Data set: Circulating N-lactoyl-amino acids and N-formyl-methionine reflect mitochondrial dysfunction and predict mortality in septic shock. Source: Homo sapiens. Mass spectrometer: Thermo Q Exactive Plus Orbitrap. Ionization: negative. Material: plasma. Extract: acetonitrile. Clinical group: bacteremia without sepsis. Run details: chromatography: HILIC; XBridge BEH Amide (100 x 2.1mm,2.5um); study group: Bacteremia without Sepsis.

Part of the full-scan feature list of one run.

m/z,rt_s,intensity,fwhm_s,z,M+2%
469.056,289,2.0e5,10,-,-
182.116,289,1.7e5,11,-,-
182.045,289,1.6e5,10,-,-
182.004,289,1.2e5,12,-,-
346.038,289,9.5e4,13,-,-
544.113,289,6.8e4,5,-,-
304.978,289,4.8e4,6,-,-
650.032,289,3.8e4,7,-,-
138.971,289,3.6e4,7,-,-
155.046,289,3.3e4,35,-,-
166.013,289,3.0e4,8,-,-
160.911,289,2.9e4,41,-,-
247.019,289,2.9e4,7,-,-
534.050,290,5.8e5,5,-,-
181.952,290,2.0e5,12,-,-
404.990,290,1.6e5,5,-,-
426.972,290,1.4e5,5,-,-
221.951,290,1.1e5,6,-,-
379.069,290,7.4e4,10,-,-
123.902,290,4.2e4,29,-,-
114.934,290,3.5e4,13,-,-
372.129,290,2.4e4,6,-,-
198.075,292,4.0e5,7,-,-
339.092,292,3.6e5,10,-,-
134.028,292,3.2e5,7,-,-
156.053,292,2.8e5,14,-,-
296.135,292,2.3e5,6,-,-
681.047,292,1.5e5,4,-,-
345.003,292,1.4e5,6,-,-
200.969,292,1.0e5,8,-,-
112.937,292,9.0e4,6,-,-
411.032,292,8.2e4,7,-,-
106.041,292,7.9e4,52,-,-
156.064,292,7.4e4,8,-,-
299.968,292,7.1e4,14,-,-
204.088,292,5.1e4,7,-,-
234.976,292,4.4e4,48,-,-
157.050,292,4.4e4,45,-,-
199.007,292,4.2e4,7,-,-
150.056,292,3.7e4,37,-,-
138.020,292,3.4e4,23,-,-
82.954,293,6.1e5,8,-,-
307.047,293,5.2e5,6,-,-
476.025,293,4.8e5,6,-,-
134.895,293,3.6e5,8,-,-
188.093,293,2.4e5,6,-,-
117.069,293,2.2e5,6,-,-
144.066,293,1.7e5,6,-,-
346.966,293,1.6e5,6,-,-
623.022,293,1.6e5,6,-,-
136.891,293,1.3e5,10,-,-
278.981,293,1.3e5,8,-,-
351.011,293,1.2e5,7,-,-
136.007,293,1.1e5,7,-,-
333.057,293,8.6e4,7,-,-
200.986,293,8.2e4,14,-,-
343.995,293,5.6e4,11,-,-
84.046,293,5.5e4,6,-,-
239.092,293,5.0e4,8,-,-
327.063,293,5.0e4,5,-,-
194.026,293,4.4e4,7,-,-
190.072,293,3.9e4,11,-,-
136.991,293,3.9e4,43,-,-
122.036,293,3.8e4,43,-,-
191.108,293,3.6e4,18,-,-
418.001,294,4.9e5,6,-,-
521.033,294,4.0e5,5,-,-
543.015,294,3.1e5,5,-,-
286.978,294,2.9e5,6,-,-
499.052,294,2.8e5,5,-,-
227.961,294,2.8e5,5,-,-
275.032,294,2.6e5,6,-,-
564.997,294,2.5e5,5,-,-
251.018,294,1.6e5,5,-,-
396.018,294,1.4e5,5,-,-
181.966,294,1.4e5,9,-,-
353.007,294,1.3e5,5,-,-
189.040,294,1.2e5,6,-,-
345.097,294,1.1e5,6,-,-
349.125,294,1.0e5,8,-,-
291.109,294,8.4e4,5,-,-
433.974,294,7.1e4,5,-,-
80.965,294,5.1e4,6,-,-
156.001,294,4.9e4,48,-,-
106.981,294,4.3e4,8,-,-
114.936,294,2.9e4,29,-,-
364.092,294,2.7e4,7,-,-
206.010,295,6.1e5,13,-,-
326.109,295,2.3e5,9,-,-
164.000,295,1.6e5,8,-,-
285.095,295,1.3e5,7,-,-
210.038,295,1.1e5,12,-,-
338.109,295,9.8e4,7,-,-
150.017,295,9.3e4,7,-,-
174.077,295,8.6e4,7,-,-
357.110,295,8.6e4,5,-,-
316.045,295,6.6e4,12,-,-
221.984,295,4.7e4,5,-,-
337.094,295,3.1e4,7,-,-
158.912,295,2.3e4,24,-,-
452.138,296,2.5e5,5,-,-
185.057,296,1.2e5,6,-,-
334.081,296,1.1e5,9,-,-
192.029,296,1.1e5,12,-,-
307.006,296,1.0e5,6,-,-
208.985,296,9.0e4,7,-,-
183.963,296,6.0e4,7,-,-
246.003,296,5.7e4,7,-,-
207.990,296,3.5e4,7,-,-
175.018,296,3.4e4,5,-,-
169.062,298,2.9e5,11,-,-
295.062,298,2.1e5,5,-,-
298.160,298,1.5e5,14,-,-
196.062,298,1.3e5,5,-,-
373.044,298,3.4e4,13,-,-
211.098,298,3.4e4,9,-,-
158.119,299,5.5e5,5,-,-
293.069,299,4.1e5,6,-,-
105.038,299,2.7e5,6,-,-
202.109,299,2.0e5,7,-,-
262.129,299,1.7e5,5,-,-
283.030,299,1.7e5,18,-,-
218.140,299,1.3e5,6,-,-
409.126,299,1.2e5,5,-,-
142.996,299,7.5e4,5,-,-
282.033,299,5.1e4,14,-,-
94.005,299,4.2e4,45,-,-
366.117,300,5.4e5,6,-,-
98.025,300,4.3e5,16,-,-
326.146,300,2.3e5,10,-,-
193.017,300,1.8e5,12,-,-
116.972,300,1.7e5,7,-,-
344.133,300,1.6e5,10,-,-
99.020,300,1.0e5,84,-,-
332.129,300,9.6e4,5,-,-
247.094,300,8.5e4,7,-,-
467.151,300,5.0e4,5,-,-
85.030,301,6.6e5,5,-,-
128.072,301,3.9e5,6,-,-
340.125,301,3.0e5,6,-,-
261.028,301,2.9e5,7,-,-
346.145,301,2.7e5,5,-,-
245.043,301,2.1e5,12,-,-
288.014,301,1.3e5,12,-,-
313.115,301,1.0e5,7,-,-
78.986,301,8.7e4,5,-,-
426.136,301,7.6e4,5,-,-
247.040,301,6.2e4,15,-,-
187.072,302,7.5e5,6,-,-
82.954,302,4.6e5,18,-,-
125.007,302,4.3e5,7,-,-
203.104,302,3.4e5,5,-,-
73.019,302,2.5e5,7,-,-
332.166,302,2.5e5,7,-,-
231.099,302,2.3e5,6,-,-
125.004,302,2.1e5,15,-,-
278.062,302,1.7e5,5,-,-
309.088,302,1.3e5,7,-,-
448.213,302,1.2e5,7,-,-
263.012,302,1.2e5,16,-,-
213.113,302,8.4e4,7,-,-
172.098,302,7.6e4,8,-,-
387.026,302,7.1e4,7,-,-
287.052,303,6.9e5,5,-,-
132.067,303,5.6e5,6,-,-
360.131,303,5.4e5,8,1,-
217.048,303,4.6e5,8,-,-
111.020,303,4.4e5,8,-,-
299.136,303,4.1e5,5,-,-
173.093,303,2.5e5,12,-,-
243.124,303,2.4e5,5,-,-
219.046,303,2.3e5,8,-,-
186.077,303,2.2e5,6,-,-
225.054,303,2.1e5,15,-,-
442.193,303,2.0e5,10,-,-
296.135,303,2.0e5,7,-,-
292.140,303,1.9e5,14,-,-
302.155,303,1.6e5,7,-,-
353.156,303,1.2e5,5,-,-
108.029,303,1.2e5,14,-,-
375.141,303,1.1e5,6,-,-
160.025,303,1.1e5,20,-,-
154.037,303,9.5e4,6,-,-
134.046,303,9.4e4,7,-,-
328.984,303,8.8e4,7,-,-
312.086,303,8.4e4,5,-,-
345.016,303,7.7e4,7,-,-
366.151,305,5.2e5,7,-,-
278.118,305,4.2e5,12,-,-
275.108,305,3.9e5,12,-,-
269.088,305,3.9e5,12,-,-
147.030,305,3.8e5,38,-,-
185.057,305,3.7e5,5,-,-
132.038,305,3.0e5,5,-,-
88.040,305,2.8e5,13,-,-
270.092,305,2.3e5,10,-,-
118.036,305,2.2e5,5,-,-
264.072,305,2.2e5,10,-,-
178.975,305,1.8e5,8,-,-
259.013,305,1.7e5,6,-,-
204.088,305,1.4e5,14,-,-
309.132,305,1.0e5,10,-,-
204.970,305,1.0e5,12,-,-
320.111,305,9.5e4,15,-,-
296.099,305,9.4e4,9,-,-
369.121,305,8.6e4,8,-,-
115.053,305,6.9e4,7,-,-
99.009,306,7.2e5,8,-,-
272.098,306,4.1e5,12,-,-
407.096,306,3.6e5,13,-,-
112.986,306,3.0e5,8,-,-
321.080,306,2.8e5,19,-,-
86.052,306,2.6e5,10,-,-
401.076,306,2.1e5,13,-,-
84.009,306,1.8e5,14,-,-
121.033,306,1.7e5,14,-,-
133.014,306,1.6e5,24,-,-
307.084,306,1.4e5,14,-,-
314.092,306,1.3e5,7,-,-
317.118,306,1.0e5,12,-,-
217.019,306,9.8e4,6,-,-
86.001,306,8.6e4,10,-,-
383.065,306,8.5e4,15,-,-
268.067,306,8.2e4,8,-,-
238.994,306,8.0e4,7,-,-
225.088,306,6.3e4,7,-,-
85.005,307,5.4e5,28,-,-
145.062,307,3.5e5,14,-,-
318.114,307,3.1e5,6,-,-
312.094,307,2.5e5,9,-,-
325.125,307,1.6e5,7,-,-
184.991,307,1.6e5,13,-,-
119.040,307,1.3e5,7,-,-
313.105,307,1.2e5,14,-,-
304.115,307,1.2e5,5,-,-
92.005,307,1.2e5,12,-,-
220.942,307,8.5e4,13,-,-
325.135,308,2.9e5,6,-,-
319.115,308,2.8e5,6,-,-
348.142,308,1.9e5,9,-,-
200.986,308,1.2e5,5,-,-
133.051,308,9.1e4,10,-,-
159.077,309,7.8e5,6,-,-
139.051,309,7.2e5,6,-,-
553.189,309,6.3e5,15,1,-
156.027,309,5.3e5,14,-,-
88.041,309,4.5e5,7,-,-
171.066,309,3.5e5,7,-,-
237.091,309,3.4e5,14,-,-
267.079,309,3.0e5,14,-,-
377.146,309,2.6e5,13,-,-
243.135,309,2.0e5,14,-,-
99.028,309,1.8e5,10,-,-
114.992,309,1.7e5,12,-,-
171.027,309,1.6e5,14,-,-
339.141,309,1.3e5,5,-,-
283.103,309,1.2e5,12,-,-
274.087,309,7.6e4,7,-,-
223.082,309,5.7e4,18,-,-
76.040,310,7.2e5,12,-,-
115.040,310,7.1e5,13,-,-
364.136,310,6.5e5,12,-,-
153.017,310,6.3e5,14,-,-
102.046,310,6.2e5,10,-,-
97.030,310,6.1e5,10,-,-
225.062,310,5.8e5,12,-,-
370.156,310,5.6e5,10,-,-
231.082,310,4.9e5,12,-,-
104.062,310,4.8e5,10,-,-
117.033,310,4.6e5,9,-,-
559.209,310,4.6e5,16,-,-
77.016,310,4.3e5,12,-,-
135.034,310,3.7e5,9,-,-
127.001,310,3.7e5,16,-,-
169.070,310,3.5e5,6,-,-
135.048,310,3.4e5,13,-,-
94.039,310,3.3e5,13,-,-
110.045,310,3.3e5,12,-,-
227.079,310,3.2e5,12,-,-
107.035,310,3.1e5,12,-,-
135.024,310,2.8e5,7,-,-
81.035,310,2.7e5,7,-,-
120.045,310,2.4e5,12,-,-
183.061,310,2.2e5,12,-,-
271.067,310,2.1e5,14,-,-
345.161,310,2.1e5,6,-,-
71.016,310,1.8e5,9,-,-
91.059,310,1.8e5,10,-,-
413.116,310,1.7e5,14,-,-
76.028,310,1.6e5,9,-,-
163.061,310,1.6e5,10,-,-
199.007,310,1.5e5,21,-,-
303.112,310,1.5e5,13,-,-
153.092,310,1.5e5,7,-,-
151.059,310,1.4e5,10,-,-
130.041,310,1.2e5,18,-,-
335.129,310,1.0e5,7,-,-
139.043,310,1.0e5,6,-,-
238.093,310,9.9e4,10,-,-
237.072,310,9.7e4,6,-,-
138.056,310,9.7e4,9,-,-
92.975,310,8.3e4,67,-,-
135.012,310,8.2e4,7,-,-
232.077,310,6.4e4,6,-,-
127.051,310,6.2e4,16,-,-
340.161,312,6.4e5,6,-,-
346.181,312,5.3e5,6,-,-
112.017,312,4.5e5,10,-,-
261.059,312,4.1e5,14,-,-
120.057,312,3.9e5,13,-,-
99.045,312,3.6e5,12,-,-
152.056,312,3.3e5,12,-,-
153.059,312,2.6e5,10,-,-
547.169,312,2.1e5,13,-,-
201.038,312,2.0e5,12,-,-
91.004,312,1.8e5,12,-,-
565.229,312,1.7e5,9,-,-
107.042,312,1.5e5,12,-,-
171.041,312,1.4e5,6,-,-
207.051,312,1.3e5,12,-,-
111.009,312,1.3e5,20,-,-
387.121,312,1.3e5,5,-,-
158.034,312,1.2e5,7,-,-
174.037,312,1.1e5,14,-,-
157.037,312,1.1e5,11,-,-
134.036,312,9.7e4,9,-,-
226.083,312,9.3e4,8,-,-
195.051,312,8.7e4,14,-,-
283.041,312,7.2e4,9,-,-
282.119,313,5.5e5,5,-,-
117.019,313,5.2e5,12,-,-
288.140,313,4.3e5,6,-,-
215.067,313,4.2e5,6,-,-
130.051,313,3.3e5,6,-,-
128.005,313,3.1e5,14,-,-
327.100,313,2.4e5,15,-,-
282.084,313,2.1e5,6,-,-
277.087,313,1.6e5,14,-,-
558.210,313,1.6e5,12,-,-
205.052,313,1.5e5,15,-,-
311.098,313,1.5e5,14,-,-
552.192,313,1.5e5,14,-,-
389.085,313,1.4e5,13,-,-
262.123,313,1.3e5,5,-,-
204.051,313,1.2e5,12,-,-
235.020,313,1.1e5,9,-,-
243.049,313,1.1e5,8,-,-
113.989,313,8.3e4,8,-,-
259.077,314,4.8e5,15,-,-
375.130,314,3.6e5,15,-,-
378.140,314,2.8e5,15,-,-
162.041,314,2.0e5,5,-,-
293.176,314,1.6e5,23,-,-
307.067,314,1.2e5,5,-,-
178.072,314,1.1e5,15,-,-
166.984,314,1.0e5,8,-,-
210.071,314,9.9e4,12,-,-
176.056,314,8.7e4,11,-,-
238.030,314,7.8e4,9,-,-
252.074,314,7.2e4,5,-,-
145.014,315,5.0e5,6,-,-
305.023,315,3.4e5,17,-,-
215.044,315,2.4e5,6,-,-
116.972,315,1.5e5,7,-,-
342.119,315,1.0e5,6,-,-
72.009,315,8.7e4,25,-,-
271.006,316,6.4e5,4,-,-
172.025,316,4.2e5,5,-,-
168.981,316,2.2e5,5,-,-
158.082,316,2.1e5,5,-,-
275.054,316,2.0e5,6,-,-
159.041,316,8.5e4,5,-,-
165.019,316,8.4e4,6,-,-
283.030,316,7.8e4,6,-,-
209.030,316,7.0e4,6,-,-
96.970,316,6.0e4,7,-,-
171.103,316,5.8e4,8,-,-
115.004,316,5.2e4,7,-,-
312.823,316,5.0e4,10,-,-
189.003,317,6.3e5,6,-,-
183.029,317,4.9e5,6,-,-
313.073,317,4.1e5,6,-,-
245.043,317,4.0e5,5,-,-
285.002,317,2.7e5,5,-,-
225.088,317,1.5e5,5,-,-
111.031,317,1.2e5,7,-,-
283.264,317,9.1e4,14,-,-
123.007,317,8.5e4,5,-,-
126.905,317,7.0e4,10,-,-
345.069,317,6.9e4,7,-,-
199.170,317,6.7e4,7,-,-
98.036,317,5.7e4,27,-,-
187.098,319,2.5e5,5,-,-
117.929,319,2.1e5,5,-,-
181.001,319,1.9e5,7,-,-
174.041,319,1.7e5,7,-,-
112.999,319,1.4e5,12,-,-
87.020,319,9.8e4,24,-,-
114.934,319,9.4e4,8,-,-
156.012,319,8.5e4,80,-,-
